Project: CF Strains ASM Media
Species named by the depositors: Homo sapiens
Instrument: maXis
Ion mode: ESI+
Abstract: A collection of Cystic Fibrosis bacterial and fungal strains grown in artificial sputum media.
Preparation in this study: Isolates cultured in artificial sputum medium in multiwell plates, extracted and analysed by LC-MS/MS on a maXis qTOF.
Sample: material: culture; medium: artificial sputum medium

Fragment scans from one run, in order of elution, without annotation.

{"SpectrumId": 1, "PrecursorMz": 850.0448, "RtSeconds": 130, "masses": [225.0997, 249.0669, 304.9789, 370.1263, 374.8489, 377.2041, 380.3377, 476.7824, 481.0063, 524.0150, 549.2104, 592.9144, 613.3883, 675.9802, 699.9684, 712.1432, 807.9213, 807.9982, 809.5607, 810.0204, 811.0020, 850.0519], "heights": [11, 9, 13, 17, 14, 10, 9, 8, 8, 8, 13, 8, 8, 12, 11, 13, 11, 100, 9, 12, 9, 14]}

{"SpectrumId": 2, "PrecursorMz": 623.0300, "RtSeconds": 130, "masses": [125.9954, 228.0379, 251.9961, 266.9999, 291.9368, 294.9436, 331.9556, 353.9557, 371.9872, 391.9741, 393.9718, 415.9709, 455.9947, 457.9820, 477.9855, 494.0018, 496.0074, 539.9980, 541.0318, 558.1176, 601.5955, 623.0302], "heights": [14, 16, 17, 16, 15, 13, 19, 29, 14, 14, 30, 15, 19, 17, 29, 17, 20, 50, 16, 16, 16, 100]}

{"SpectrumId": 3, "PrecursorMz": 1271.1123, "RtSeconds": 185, "masses": [106.0676, 160.0334, 174.0539, 191.0782, 333.0911, 350.1186, 350.2724, 351.1165, 351.1770, 353.2699, 353.3360, 410.0367, 558.2190, 623.1348, 834.4938, 847.0358, 922.0128, 1090.4171, 1120.1753, 1175.2308, 1183.7507, 1188.7007], "heights": [17, 20, 27, 10, 10, 100, 10, 57, 13, 10, 11, 11, 11, 11, 10, 13, 11, 12, 10, 11, 10, 11]}

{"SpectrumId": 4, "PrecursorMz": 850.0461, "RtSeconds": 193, "masses": [187.0861, 229.1228, 285.1700, 325.1552, 367.1568, 390.1893, 451.3020, 492.5536, 509.2542, 511.5760, 532.2651, 595.1573, 613.0288, 641.2273, 656.2491, 676.9882, 748.7858, 790.3608, 807.9991, 808.1224, 808.9993, 850.0369], "heights": [10, 11, 10, 10, 12, 10, 11, 15, 10, 10, 11, 10, 11, 14, 10, 10, 10, 10, 100, 12, 19, 11]}

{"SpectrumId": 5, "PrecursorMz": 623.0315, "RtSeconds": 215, "masses": [116.0710, 173.0709, 217.0987, 229.1529, 240.1261, 266.1268, 289.9465, 290.9604, 322.9438, 392.0094, 394.0429, 395.9629, 396.2438, 413.9723, 415.9675, 429.1653, 476.0019, 477.9843, 515.9465, 540.0037, 558.0168, 623.0356], "heights": [36, 34, 32, 33, 31, 31, 32, 36, 37, 35, 30, 36, 34, 42, 49, 31, 31, 43, 35, 99, 56, 100]}

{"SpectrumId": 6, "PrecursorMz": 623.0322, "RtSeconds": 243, "masses": [84.0785, 86.0937, 119.8403, 124.0881, 136.9307, 153.0624, 190.0833, 204.9743, 237.1382, 289.9366, 389.1532, 393.9705, 413.9780, 456.0067, 477.9875, 529.1829, 539.2261, 540.0000, 541.0065, 558.0186, 591.2452, 623.0334], "heights": [22, 23, 21, 20, 20, 28, 19, 25, 21, 23, 22, 22, 25, 22, 26, 20, 22, 100, 34, 22, 20, 87]}

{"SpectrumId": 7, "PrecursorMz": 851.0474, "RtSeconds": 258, "masses": [90.0596, 130.0640, 135.0069, 182.0845, 189.0707, 219.1537, 220.9200, 328.1658, 371.2321, 397.1328, 404.6808, 430.1953, 451.2175, 558.2473, 598.8193, 670.9708, 742.3267, 750.6144, 792.6816, 807.8984, 808.0002, 837.9198], "heights": [11, 18, 12, 14, 11, 13, 14, 11, 11, 15, 13, 14, 13, 11, 12, 12, 13, 14, 11, 18, 100, 12]}

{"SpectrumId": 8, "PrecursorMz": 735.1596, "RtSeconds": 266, "masses": [116.0688, 128.0407, 129.1045, 142.0533, 207.1057, 223.0820, 224.1045, 247.1473, 285.0874, 300.1338, 301.1237, 324.1271, 332.0791, 333.0879, 345.1682, 378.9702, 379.0747, 380.0811, 381.0759, 413.2583, 485.3141, 557.3738], "heights": [18, 11, 10, 10, 8, 9, 10, 9, 12, 9, 9, 8, 14, 12, 9, 10, 100, 22, 10, 11, 10, 11]}

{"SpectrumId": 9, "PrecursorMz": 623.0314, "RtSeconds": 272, "masses": [168.0074, 173.1311, 191.9599, 197.1000, 206.1287, 229.1921, 297.1565, 307.1908, 311.9489, 331.9485, 354.2273, 354.9609, 368.8271, 371.9670, 395.0182, 415.9937, 475.9987, 478.0016, 496.9753, 540.0052, 558.0259, 623.0270], "heights": [12, 10, 13, 11, 11, 11, 11, 12, 11, 16, 14, 11, 13, 21, 10, 15, 17, 18, 11, 100, 17, 66]}

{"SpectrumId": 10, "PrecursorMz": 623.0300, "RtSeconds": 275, "masses": [186.9569, 187.1459, 207.9505, 210.8847, 242.1541, 249.1232, 267.9360, 269.9331, 288.9420, 290.9181, 290.9899, 306.9503, 311.9928, 331.9552, 351.6764, 366.2546, 393.9699, 455.9946, 478.9864, 540.0063, 558.0471, 623.0303], "heights": [20, 16, 17, 16, 15, 15, 15, 16, 21, 17, 21, 18, 17, 17, 15, 16, 42, 17, 16, 59, 18, 100]}

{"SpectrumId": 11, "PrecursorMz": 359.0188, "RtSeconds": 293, "masses": [97.8698, 127.0485, 129.0573, 142.0641, 144.0436, 160.0738, 162.0580, 163.0750, 169.0496, 170.9904, 172.0813, 172.1178, 198.0763, 199.0852, 215.0780, 217.0578, 217.0912, 226.0733, 227.0806, 228.0800, 245.0960, 297.2354], "heights": [11, 9, 11, 17, 13, 18, 10, 15, 19, 11, 10, 12, 10, 15, 20, 10, 9, 15, 100, 16, 10, 10]}

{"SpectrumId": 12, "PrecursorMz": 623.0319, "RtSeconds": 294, "masses": [151.1918, 167.0211, 171.8831, 181.0186, 191.1016, 248.9164, 248.9854, 266.0815, 285.0699, 285.0997, 311.9474, 368.1404, 393.9713, 449.0711, 475.9962, 477.9955, 479.0031, 540.0069, 542.0229, 557.7969, 558.0148, 623.0334], "heights": [31, 23, 25, 23, 25, 24, 21, 27, 22, 33, 22, 24, 42, 22, 24, 35, 49, 100, 22, 23, 41, 63]}

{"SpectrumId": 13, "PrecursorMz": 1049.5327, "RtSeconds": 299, "masses": [136.0747, 139.0887, 235.1396, 263.1401, 299.1365, 317.1951, 327.1364, 362.2066, 362.2624, 363.2086, 426.2014, 427.2104, 454.1955, 480.2500, 497.2726, 498.2758, 525.2716, 526.2736, 527.2842, 547.2509, 548.2606, 605.2115], "heights": [9, 5, 6, 18, 8, 8, 14, 60, 5, 19, 22, 10, 7, 6, 44, 20, 100, 48, 10, 18, 6, 12]}

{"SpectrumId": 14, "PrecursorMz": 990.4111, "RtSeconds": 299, "masses": [107.9640, 125.0400, 160.0990, 222.0799, 241.1007, 326.1671, 351.6955, 455.1959, 471.3596, 498.2616, 526.2246, 526.2656, 547.2554, 548.2576, 549.0571, 549.2562, 561.2955, 615.8774, 622.3171, 643.2732, 657.1462, 831.4370], "heights": [5, 7, 6, 5, 5, 6, 5, 6, 5, 8, 5, 7, 100, 35, 6, 17, 5, 5, 6, 6, 6, 5]}

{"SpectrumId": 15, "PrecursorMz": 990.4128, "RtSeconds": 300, "masses": [141.0106, 188.1072, 203.1005, 207.1403, 220.0937, 319.1295, 426.2714, 435.2238, 440.1019, 466.0748, 466.1563, 468.1154, 547.2522, 548.2551, 548.3002, 549.2606, 587.1061, 662.1852, 679.1317, 786.3875, 847.3665, 879.2904], "heights": [8, 10, 8, 8, 10, 8, 8, 8, 9, 8, 10, 8, 100, 28, 17, 8, 11, 8, 8, 10, 8, 9]}

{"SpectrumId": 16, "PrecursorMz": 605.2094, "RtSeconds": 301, "masses": [129.1070, 142.9457, 145.0616, 178.1125, 181.0828, 202.1243, 229.9813, 233.0725, 284.0904, 305.1666, 326.1670, 337.2376, 459.0676, 460.8923, 486.4321, 545.2767, 546.2008, 547.1908, 547.2515, 548.2510, 566.9279, 581.2350], "heights": [16, 11, 14, 13, 13, 16, 16, 12, 13, 12, 10, 11, 13, 12, 10, 12, 10, 10, 100, 65, 14, 13]}

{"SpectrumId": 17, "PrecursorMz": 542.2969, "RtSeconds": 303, "masses": [106.0680, 136.0735, 153.0025, 199.1386, 210.0650, 226.0581, 235.1437, 263.1390, 264.1461, 299.1394, 300.1004, 327.1336, 352.9467, 353.1795, 354.9443, 355.9500, 362.2027, 379.0263, 380.0374, 381.0291, 382.0312, 446.9127], "heights": [14, 58, 35, 17, 46, 15, 49, 47, 18, 34, 13, 37, 30, 15, 62, 13, 14, 48, 43, 100, 33, 19]}

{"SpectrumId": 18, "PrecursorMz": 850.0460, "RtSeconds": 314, "masses": [132.9845, 136.0739, 189.0490, 216.1159, 226.0466, 257.1117, 266.0752, 274.0851, 323.9451, 325.2379, 459.2381, 469.1906, 498.9362, 507.2246, 508.2773, 551.0105, 576.5004, 584.8350, 662.9529, 799.3677, 807.9967, 809.0176], "heights": [12, 15, 16, 14, 13, 13, 16, 16, 13, 12, 17, 12, 12, 16, 14, 15, 13, 12, 12, 12, 100, 20]}

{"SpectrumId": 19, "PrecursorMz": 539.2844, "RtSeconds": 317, "masses": [100.0609, 110.0749, 119.0562, 136.0733, 140.0657, 184.1506, 185.1627, 213.1631, 222.8806, 235.1449, 249.1596, 250.1600, 253.0799, 263.1339, 267.1658, 284.1374, 303.2010, 327.1352, 331.0028, 378.9361, 385.2228, 451.4842], "heights": [14, 16, 15, 100, 14, 15, 17, 27, 15, 20, 32, 18, 14, 20, 14, 14, 14, 24, 17, 16, 14, 14]}

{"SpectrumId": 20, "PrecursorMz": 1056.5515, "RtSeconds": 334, "masses": [136.0762, 159.0887, 263.1422, 286.1528, 322.1505, 332.1535, 350.1479, 362.2089, 385.2232, 386.2247, 410.2028, 449.2214, 450.2262, 477.2035, 509.2812, 520.2931, 521.2969, 548.2872, 549.2291, 549.2880, 550.2880, 921.9924], "heights": [8, 8, 9, 8, 22, 13, 11, 15, 28, 11, 10, 24, 12, 8, 10, 23, 9, 100, 9, 42, 18, 8]}

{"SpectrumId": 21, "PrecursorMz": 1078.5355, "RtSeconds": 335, "masses": [154.0404, 158.1031, 246.1173, 362.2096, 404.1995, 410.1980, 430.4966, 450.2243, 481.2874, 500.1088, 510.2784, 511.2794, 520.2899, 531.2614, 532.2596, 533.2670, 548.2856, 549.2852, 550.2972, 570.2669, 571.2714, 572.2800], "heights": [5, 4, 4, 4, 4, 6, 4, 5, 6, 4, 4, 4, 4, 25, 6, 6, 26, 6, 7, 100, 42, 7]}

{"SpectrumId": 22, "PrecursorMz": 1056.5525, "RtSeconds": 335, "masses": [136.0637, 159.0880, 258.1605, 263.1444, 322.1487, 350.1478, 362.2022, 385.2251, 386.2254, 449.2208, 450.2176, 482.2782, 509.2756, 510.2728, 520.2913, 520.3629, 521.2904, 522.2894, 548.2863, 549.2907, 549.3640, 550.2991], "heights": [7, 6, 13, 8, 8, 11, 7, 10, 10, 15, 18, 9, 10, 9, 19, 7, 11, 7, 100, 38, 7, 9]}

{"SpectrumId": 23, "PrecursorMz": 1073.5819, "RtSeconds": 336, "masses": [159.0908, 228.1550, 385.2330, 400.1908, 449.2186, 481.1982, 498.0216, 503.2549, 509.2774, 510.2784, 520.2824, 531.2573, 548.2833, 548.3721, 549.2913, 550.2540, 550.3014, 565.3100, 570.1553, 570.2675, 571.2759, 921.9884], "heights": [9, 10, 10, 11, 13, 10, 9, 10, 19, 9, 17, 30, 100, 10, 45, 10, 10, 9, 11, 82, 11, 10]}

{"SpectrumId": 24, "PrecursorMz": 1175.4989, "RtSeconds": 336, "masses": [105.0651, 133.1036, 531.2577, 548.2807, 549.2782, 568.0167, 570.2678, 571.2680, 571.3426, 572.2780, 573.0829, 585.4597, 606.1971, 608.7055, 628.2220, 628.3065, 628.3862, 629.2279, 630.2258, 630.3070, 631.2222, 650.4164], "heights": [16, 13, 12, 47, 11, 16, 100, 36, 14, 13, 13, 11, 11, 10, 62, 13, 15, 45, 45, 11, 13, 11]}

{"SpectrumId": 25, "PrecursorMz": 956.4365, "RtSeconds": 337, "masses": [105.0701, 106.0680, 147.0672, 267.1204, 281.1062, 283.1830, 387.1774, 388.1940, 405.2143, 405.2399, 408.0470, 409.1615, 410.1628, 411.1565, 470.3328, 521.3034, 548.2868, 549.2822, 570.2711, 570.3774, 571.2694, 572.2686], "heights": [21, 5, 5, 8, 10, 5, 23, 7, 6, 7, 4, 97, 21, 7, 4, 5, 6, 5, 100, 8, 45, 20]}

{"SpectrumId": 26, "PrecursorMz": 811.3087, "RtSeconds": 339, "masses": [184.0704, 215.1321, 233.9290, 262.7263, 409.1643, 410.1669, 417.7611, 425.1358, 426.1369, 427.1355, 428.1388, 571.2712], "heights": [3, 2, 2, 2, 4, 2, 2, 100, 21, 12, 5, 3]}

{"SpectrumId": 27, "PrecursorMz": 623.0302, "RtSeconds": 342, "masses": [210.1494, 211.9658, 219.0803, 228.9093, 229.1199, 290.7833, 333.9420, 393.9621, 409.1613, 409.2074, 415.9633, 455.9809, 475.9918, 477.9879, 540.0054, 558.0108, 558.0457, 559.0275, 586.2151, 620.9786, 621.4109, 623.0295], "heights": [29, 29, 28, 29, 30, 30, 30, 46, 84, 30, 34, 95, 44, 38, 88, 35, 35, 29, 32, 31, 28, 100]}

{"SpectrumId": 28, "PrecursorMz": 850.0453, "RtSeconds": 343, "masses": [131.0794, 133.0875, 217.0812, 235.0004, 257.0766, 319.1151, 328.1263, 336.9565, 340.2155, 342.3380, 409.1609, 461.1027, 492.9200, 517.1935, 577.1301, 587.2936, 628.2865, 773.8340, 796.7727, 808.0013, 808.9986, 809.9939], "heights": [13, 12, 12, 12, 11, 10, 13, 12, 10, 10, 58, 10, 10, 11, 13, 13, 10, 12, 20, 100, 19, 12]}

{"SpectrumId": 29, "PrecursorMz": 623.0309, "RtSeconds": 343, "masses": [185.0795, 221.1269, 243.9361, 286.1747, 287.9563, 331.9529, 354.9422, 373.9643, 391.9765, 409.1605, 410.1644, 413.9720, 415.9750, 443.0256, 455.9838, 488.1563, 540.0035, 558.0164, 565.1351, 619.8892, 621.3947, 623.0318], "heights": [32, 34, 27, 27, 30, 36, 28, 31, 29, 89, 75, 41, 41, 32, 49, 28, 84, 33, 29, 36, 32, 100]}

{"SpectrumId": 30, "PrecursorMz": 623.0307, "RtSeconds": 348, "masses": [95.0855, 167.1495, 203.9625, 282.2771, 289.9451, 300.2967, 309.9843, 310.7512, 314.9457, 352.9452, 354.9534, 444.3277, 455.9828, 456.0144, 476.0061, 477.0081, 540.0077, 553.1819, 558.0152, 559.0227, 620.4120, 623.0235], "heights": [35, 29, 24, 100, 33, 29, 27, 25, 27, 31, 26, 31, 45, 32, 39, 26, 60, 29, 39, 33, 36, 88]}

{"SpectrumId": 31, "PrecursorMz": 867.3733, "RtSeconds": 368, "masses": [86.0938, 136.0043, 145.0496, 159.0895, 195.9269, 217.1311, 348.7862, 421.1077, 437.1905, 438.1956, 451.3065, 453.1665, 454.1676, 454.2360, 455.1676, 455.2500, 456.1674, 457.1937, 513.8088, 544.0936, 659.2726, 772.1763], "heights": [3, 4, 3, 4, 2, 3, 3, 4, 8, 9, 3, 100, 26, 3, 22, 5, 3, 3, 4, 3, 3, 3]}

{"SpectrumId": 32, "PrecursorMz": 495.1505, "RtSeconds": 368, "masses": [82.0639, 98.9742, 120.0843, 147.1158, 160.1091, 184.0264, 185.0688, 205.1272, 216.1275, 233.1271, 246.9851, 247.1445, 267.1477, 276.0830, 320.0818, 333.2014, 333.2377, 369.3734, 435.1699, 437.1929, 438.1995, 439.2011], "heights": [11, 11, 8, 7, 14, 10, 7, 13, 7, 10, 10, 8, 11, 9, 10, 7, 11, 9, 8, 100, 11, 8]}

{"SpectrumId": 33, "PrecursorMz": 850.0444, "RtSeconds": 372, "masses": [110.0727, 119.0843, 127.0754, 135.0763, 169.1343, 181.0507, 208.9236, 321.1282, 351.1252, 373.2190, 377.0807, 415.2179, 437.1945, 438.1947, 439.0598, 439.1973, 453.1834, 560.8244, 704.2719, 808.0002, 808.9876, 810.0181], "heights": [13, 11, 15, 10, 12, 12, 13, 12, 10, 11, 11, 18, 100, 35, 12, 14, 13, 11, 10, 89, 13, 10]}

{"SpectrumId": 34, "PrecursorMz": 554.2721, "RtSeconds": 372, "masses": [121.0665, 123.1136, 125.0956, 142.9505, 171.0008, 278.8511, 299.2058, 320.1707, 325.2700, 330.2073, 366.1027, 379.2106, 382.0299, 413.2716, 423.1947, 427.2076, 437.2498, 483.2193, 518.2792, 526.2849, 541.7638, 554.2712], "heights": [7, 7, 8, 7, 6, 6, 7, 6, 6, 7, 9, 10, 7, 6, 7, 11, 8, 8, 6, 11, 7, 100]}

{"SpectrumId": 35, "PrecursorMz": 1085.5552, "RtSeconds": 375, "masses": [385.2186, 399.2132, 505.2874, 532.2927, 533.2917, 554.2728, 555.2755, 556.2759], "heights": [4, 2, 3, 10, 10, 100, 38, 7]}

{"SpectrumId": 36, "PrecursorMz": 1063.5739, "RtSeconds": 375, "masses": [172.1517, 195.2013, 258.1610, 286.1562, 287.1541, 301.2034, 306.1579, 334.1579, 346.2104, 385.2230, 386.2187, 427.1253, 433.2242, 435.2290, 504.2955, 505.3060, 515.2640, 529.1833, 532.2927, 533.2983, 534.3046, 554.2795], "heights": [4, 4, 4, 8, 4, 4, 5, 10, 6, 21, 11, 4, 23, 5, 26, 4, 5, 4, 100, 39, 7, 9]}

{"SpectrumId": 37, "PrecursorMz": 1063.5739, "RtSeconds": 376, "masses": [159.0904, 286.1533, 299.0303, 306.1576, 334.1543, 346.2125, 348.2146, 385.2250, 388.2011, 433.2223, 437.1998, 487.2701, 488.3071, 499.2911, 504.2963, 505.3028, 532.2916, 533.2966, 533.3572, 535.2916, 555.2796, 743.2642], "heights": [7, 8, 6, 11, 17, 7, 10, 24, 10, 18, 6, 5, 5, 6, 32, 15, 100, 48, 7, 7, 6, 5]}

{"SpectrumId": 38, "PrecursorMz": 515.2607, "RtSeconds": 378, "masses": [104.1036, 125.0244, 129.0618, 130.9998, 146.9784, 147.1182, 199.1341, 202.1107, 210.0860, 257.0193, 267.8809, 306.1778, 315.1928, 318.9661, 334.8799, 340.2155, 385.1757, 422.0627, 469.7898, 487.2672, 488.2526, 515.2596], "heights": [13, 8, 10, 9, 10, 10, 9, 8, 11, 10, 9, 12, 10, 10, 8, 8, 10, 10, 11, 15, 8, 100]}

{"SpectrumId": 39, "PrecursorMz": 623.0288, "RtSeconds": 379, "masses": [86.0956, 121.1059, 128.0678, 133.0922, 197.1307, 198.1256, 290.9528, 295.1417, 349.9603, 352.9587, 393.9692, 411.9876, 413.2676, 413.9710, 437.1958, 455.9905, 475.9963, 477.9935, 540.0048, 558.0120, 621.2065, 623.0322], "heights": [21, 21, 20, 22, 22, 20, 22, 36, 20, 20, 31, 21, 21, 29, 21, 31, 26, 30, 47, 45, 25, 100]}

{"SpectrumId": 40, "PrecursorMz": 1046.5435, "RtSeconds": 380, "masses": [129.0533, 159.0844, 185.1661, 201.1392, 257.9539, 273.1807, 300.9378, 463.5418, 493.2997, 494.2814, 515.2636, 516.2690, 533.3011, 551.3229, 553.2522, 554.2731, 555.2776, 556.4033, 559.3049, 876.8456, 910.7781, 938.9359], "heights": [7, 6, 7, 7, 8, 7, 6, 7, 7, 10, 38, 16, 8, 6, 8, 100, 42, 8, 7, 7, 7, 8]}

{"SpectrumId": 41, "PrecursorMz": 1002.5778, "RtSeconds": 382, "masses": [120.0842, 219.1478, 226.1327, 247.1344, 295.1995, 346.2120, 380.1166, 394.2088, 428.7988, 451.0275, 493.2781, 494.2842, 494.3761, 510.3138, 513.4795, 515.2627, 516.2656, 537.2432, 943.9878, 944.1077, 944.9835, 945.0302], "heights": [4, 4, 4, 4, 5, 15, 6, 7, 5, 5, 36, 10, 5, 5, 4, 100, 9, 6, 18, 5, 5, 7]}

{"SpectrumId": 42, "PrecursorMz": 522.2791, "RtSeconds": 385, "masses": [86.0980, 87.0907, 125.0010, 142.9503, 143.0098, 162.0566, 168.9558, 181.0288, 184.0728, 185.0748, 185.9928, 200.9079, 247.1411, 255.0375, 258.1165, 295.1483, 302.0800, 309.2076, 337.2763, 338.2126, 431.2266, 509.4155], "heights": [6, 6, 13, 8, 4, 6, 5, 6, 100, 13, 6, 6, 7, 6, 6, 5, 4, 4, 10, 5, 5, 4]}

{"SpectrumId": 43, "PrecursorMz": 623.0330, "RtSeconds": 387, "masses": [146.9832, 163.1314, 208.9063, 245.0364, 267.1526, 281.1995, 309.9948, 311.9614, 331.9572, 355.7854, 373.9604, 455.9865, 458.0288, 477.9896, 514.3224, 540.0089, 540.0739, 540.1119, 541.0073, 574.2828, 612.9552, 623.0336], "heights": [28, 44, 24, 34, 27, 25, 29, 30, 39, 29, 24, 42, 27, 28, 27, 100, 24, 44, 32, 32, 25, 53]}

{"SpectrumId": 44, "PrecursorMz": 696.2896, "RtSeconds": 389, "masses": [109.1154, 121.0228, 184.0641, 240.2494, 256.0864, 309.2813, 337.2412, 340.0432, 428.0831, 437.1911, 477.1385, 481.2230, 497.1881, 521.2612, 592.1209, 638.2662, 638.3312, 639.3300, 639.4218, 640.3506, 654.3056, 672.2952], "heights": [11, 14, 8, 9, 13, 8, 9, 9, 10, 8, 8, 9, 12, 8, 8, 9, 100, 52, 9, 16, 9, 8]}

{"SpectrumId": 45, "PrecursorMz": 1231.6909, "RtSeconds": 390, "masses": [136.0715, 155.0660, 198.1591, 237.1169, 238.1250, 307.1873, 313.1457, 332.1644, 406.8673, 453.2747, 537.9026, 549.2990, 560.2863, 588.3590, 612.2126, 616.3479, 616.4249, 617.3550, 617.4863, 618.3630, 887.1234, 1229.0043], "heights": [5, 5, 6, 5, 6, 6, 6, 7, 6, 6, 5, 10, 14, 15, 7, 100, 7, 27, 6, 18, 7, 6]}

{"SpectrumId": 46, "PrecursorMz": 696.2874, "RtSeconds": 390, "masses": [149.0073, 167.9884, 184.0668, 213.0060, 307.2186, 319.2181, 357.1402, 371.1672, 372.1623, 395.2711, 427.1335, 477.3034, 481.2200, 497.2900, 557.1631, 596.3074, 638.3288, 638.4301, 639.3353, 639.4111, 639.8641, 640.3314], "heights": [14, 11, 9, 11, 10, 11, 13, 9, 12, 10, 9, 11, 14, 17, 10, 10, 100, 9, 80, 15, 9, 12]}

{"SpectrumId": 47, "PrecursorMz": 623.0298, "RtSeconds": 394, "masses": [98.9839, 184.1071, 199.8836, 206.9656, 248.9946, 269.9387, 274.9300, 283.0229, 292.9156, 322.2760, 341.0481, 393.9509, 393.9875, 414.0193, 455.9856, 476.0005, 477.9900, 478.9983, 540.0013, 541.0069, 558.0192, 623.0301], "heights": [28, 28, 29, 27, 33, 28, 27, 27, 27, 27, 32, 27, 26, 28, 26, 35, 95, 28, 78, 26, 66, 100]}

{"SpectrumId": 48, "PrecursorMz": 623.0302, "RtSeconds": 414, "masses": [116.9034, 129.0729, 265.9484, 270.9836, 283.0256, 311.9857, 349.9623, 356.1639, 393.9672, 394.9863, 410.1132, 415.9660, 416.9527, 445.2708, 445.3924, 475.9920, 477.9932, 539.9983, 540.0755, 558.0168, 559.0035, 623.0331], "heights": [23, 19, 21, 20, 20, 20, 25, 20, 33, 20, 20, 23, 21, 26, 20, 20, 48, 100, 28, 28, 24, 74]}

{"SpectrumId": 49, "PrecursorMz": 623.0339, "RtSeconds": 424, "masses": [122.9901, 160.9351, 203.0494, 225.1683, 242.8259, 250.9747, 265.0064, 274.9478, 283.0178, 291.9349, 331.9470, 341.3000, 349.2884, 393.9639, 415.9757, 444.2621, 477.0045, 478.9879, 540.0060, 558.0171, 559.0086, 623.0355], "heights": [20, 22, 21, 20, 20, 22, 21, 26, 58, 20, 24, 48, 22, 33, 29, 22, 20, 21, 65, 29, 22, 100]}

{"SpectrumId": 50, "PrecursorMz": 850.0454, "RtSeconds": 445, "masses": [146.9784, 175.1457, 184.0741, 212.0672, 264.2624, 265.2521, 273.0921, 342.1763, 352.2921, 503.0472, 504.3589, 510.8123, 575.5126, 593.4471, 617.4816, 657.0441, 662.6218, 807.9943, 808.0891, 809.0115, 809.9967, 823.7396], "heights": [14, 16, 24, 12, 13, 11, 11, 15, 11, 18, 11, 11, 15, 11, 13, 11, 21, 100, 11, 27, 20, 15]}

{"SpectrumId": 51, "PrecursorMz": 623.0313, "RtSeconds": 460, "masses": [124.1126, 125.9954, 140.1103, 181.9586, 237.0160, 264.2643, 267.9363, 269.9313, 291.9370, 321.2404, 324.7684, 349.2802, 351.9555, 369.0067, 401.0106, 455.9935, 475.9827, 540.0107, 541.0747, 570.2173, 619.4202, 623.0303], "heights": [20, 26, 26, 31, 22, 37, 23, 22, 22, 21, 25, 22, 27, 24, 24, 23, 28, 72, 21, 22, 20, 100]}

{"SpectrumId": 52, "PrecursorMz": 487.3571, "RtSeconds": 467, "masses": [100.9497, 129.1047, 130.9976, 136.0600, 195.1459, 224.2388, 229.0779, 313.2022, 315.0730, 331.2052, 339.3180, 344.0617, 344.2240, 347.1548, 376.8570, 409.2648, 412.1896, 442.4278, 443.4026, 452.3166, 479.5386, 487.3614], "heights": [16, 10, 9, 15, 7, 13, 13, 14, 9, 8, 10, 6, 9, 15, 11, 11, 9, 8, 9, 8, 9, 100]}

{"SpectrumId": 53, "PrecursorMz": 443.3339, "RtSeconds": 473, "masses": [87.0945, 95.0836, 97.0671, 105.0733, 127.1135, 137.0938, 168.0813, 183.0677, 211.2314, 224.9358, 228.1732, 275.1524, 307.2118, 323.3549, 327.2305, 331.9001, 337.3545, 340.3185, 378.7734, 381.3233, 402.2416, 443.3322], "heights": [15, 18, 13, 16, 18, 15, 15, 17, 15, 14, 11, 12, 12, 12, 17, 11, 15, 25, 14, 12, 12, 100]}

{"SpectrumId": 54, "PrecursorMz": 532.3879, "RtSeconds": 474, "masses": [132.1057, 157.0178, 175.1352, 188.1454, 207.1089, 220.1674, 231.0679, 245.0832, 263.1617, 315.1894, 322.7547, 331.2160, 359.0362, 407.2966, 413.1829, 449.3620, 475.2994, 494.9525, 495.3727, 530.1443, 530.5182, 532.3920], "heights": [29, 24, 29, 25, 28, 34, 29, 27, 30, 28, 26, 35, 25, 31, 31, 35, 30, 27, 27, 24, 36, 100]}

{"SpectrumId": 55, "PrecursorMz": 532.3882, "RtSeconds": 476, "masses": [90.0635, 97.0593, 99.0256, 110.0728, 129.0641, 159.0946, 164.0123, 203.0213, 218.0695, 242.2871, 263.2875, 271.1608, 293.2189, 318.2992, 349.2654, 358.2383, 377.2778, 435.4189, 463.3453, 468.4210, 479.3341, 532.3881], "heights": [53, 56, 68, 50, 39, 42, 73, 42, 49, 53, 58, 47, 61, 40, 39, 39, 47, 47, 46, 39, 47, 100]}

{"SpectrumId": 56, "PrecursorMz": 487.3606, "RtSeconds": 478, "masses": [107.9723, 133.0854, 142.9458, 175.1458, 183.9537, 189.1256, 242.2782, 261.1984, 271.2230, 280.8465, 307.1910, 331.2813, 333.1835, 335.1675, 353.3751, 360.8579, 363.1574, 428.3056, 436.0331, 466.2424, 482.6649, 487.3583], "heights": [7, 10, 4, 5, 6, 8, 5, 6, 5, 5, 6, 5, 4, 9, 4, 7, 5, 8, 6, 8, 5, 100]}

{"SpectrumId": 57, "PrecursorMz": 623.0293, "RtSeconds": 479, "masses": [69.0874, 109.1031, 173.0972, 199.1483, 203.9826, 213.1600, 231.0982, 288.0038, 311.9511, 337.2050, 349.9643, 393.9697, 413.9725, 433.9767, 452.3589, 455.9859, 457.9798, 475.9891, 477.9844, 540.0070, 558.0414, 623.0360], "heights": [36, 32, 27, 28, 40, 28, 32, 33, 27, 31, 28, 27, 27, 32, 34, 34, 32, 32, 79, 100, 31, 39]}

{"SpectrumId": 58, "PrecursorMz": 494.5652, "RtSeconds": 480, "masses": [121.1060, 141.0697, 150.1378, 162.9462, 173.0344, 176.0677, 221.2454, 240.2372, 248.2520, 287.3058, 327.2414, 351.3004, 377.2696, 378.2823, 401.1898, 410.2547, 437.3249, 439.3308, 479.3253, 494.5615], "heights": [9, 10, 9, 8, 9, 8, 6, 6, 7, 11, 9, 12, 12, 10, 14, 8, 7, 14, 7, 100]}

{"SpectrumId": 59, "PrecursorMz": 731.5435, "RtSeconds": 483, "masses": [86.0974, 123.0783, 184.0738, 184.9984, 185.0800, 186.1221, 222.9723, 233.1786, 262.1724, 270.3134, 337.1243, 342.1945, 364.2526, 373.2803, 377.2656, 378.2718, 379.2770, 379.3265, 471.2643, 589.6006, 636.4594, 685.4762], "heights": [5, 4, 72, 4, 10, 5, 5, 5, 4, 4, 4, 4, 5, 4, 100, 26, 6, 4, 4, 4, 4, 5]}

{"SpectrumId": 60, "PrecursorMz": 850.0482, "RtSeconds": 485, "masses": [83.0682, 125.0711, 175.1036, 184.0732, 185.0741, 200.9954, 204.0876, 212.0845, 283.1729, 377.2636, 385.4371, 577.5273, 588.2382, 638.6227, 663.6373, 670.6072, 672.2384, 792.6400, 807.9958, 808.9967, 809.9865, 820.7696], "heights": [12, 14, 14, 100, 22, 12, 21, 12, 10, 16, 10, 13, 14, 12, 11, 15, 11, 12, 24, 17, 11, 11]}
